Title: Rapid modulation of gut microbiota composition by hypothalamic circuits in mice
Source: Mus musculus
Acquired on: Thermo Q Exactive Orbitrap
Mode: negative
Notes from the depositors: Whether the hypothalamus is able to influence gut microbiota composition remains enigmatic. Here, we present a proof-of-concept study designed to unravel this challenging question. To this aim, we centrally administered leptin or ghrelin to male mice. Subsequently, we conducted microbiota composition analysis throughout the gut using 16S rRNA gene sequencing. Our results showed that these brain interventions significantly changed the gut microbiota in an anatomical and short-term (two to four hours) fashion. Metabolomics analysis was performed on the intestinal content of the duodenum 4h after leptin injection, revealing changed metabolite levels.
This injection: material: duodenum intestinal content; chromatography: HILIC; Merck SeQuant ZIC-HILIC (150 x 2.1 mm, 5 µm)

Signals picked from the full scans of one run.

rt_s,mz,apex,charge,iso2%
1553,212.8853,4.8e5,-,-
1553,239.9039,9.6e4,-,-
1553,248.8871,8.0e4,-,-
1553,213.9173,7.7e4,-,-
1553,313.0985,5.7e4,-,-
1553,163.0412,4.3e4,-,-
1553,163.9300,3.9e4,-,-
1553,253.8270,3.2e4,-,-
1556,129.9770,9.1e5,-,-
1556,122.8956,3.1e5,-,-
1556,197.8905,2.2e5,-,-
1556,207.9192,2.1e5,-,-
1556,215.8812,2.0e5,-,-
1556,224.9092,1.4e5,-,-
1556,232.9319,5.5e4,-,-
1556,260.9162,3.5e4,-,-
1556,155.0475,3.5e4,-,-
1556,245.9024,3.2e4,-,-
1559,186.8984,4.8e5,-,-
1559,163.8739,1.2e5,-,-
1559,103.0410,1.1e5,-,-
1559,170.8851,1.1e5,-,-
1559,94.0122,5.5e4,-,-
1559,155.8754,5.5e4,-,-
1559,149.9988,4.2e4,-,-
1559,185.0939,3.7e4,-,-
1559,196.9477,3.4e4,-,-
1562,168.8880,2.7e5,-,-
1562,124.8924,1.1e5,-,-
1562,139.8738,4.6e4,-,-
1562,235.9265,4.4e4,-,-
1562,224.8275,4.1e4,-,-
1562,118.0173,3.5e4,-,-
1562,282.9409,3.3e4,-,-
1562,172.9422,3.2e4,-,-
1562,180.0675,3.2e4,-,-
1562,302.9422,2.7e4,-,-
1566,209.9496,1.3e5,-,-
1566,172.9588,9.4e4,-,-
1566,145.9510,7.1e4,-,-
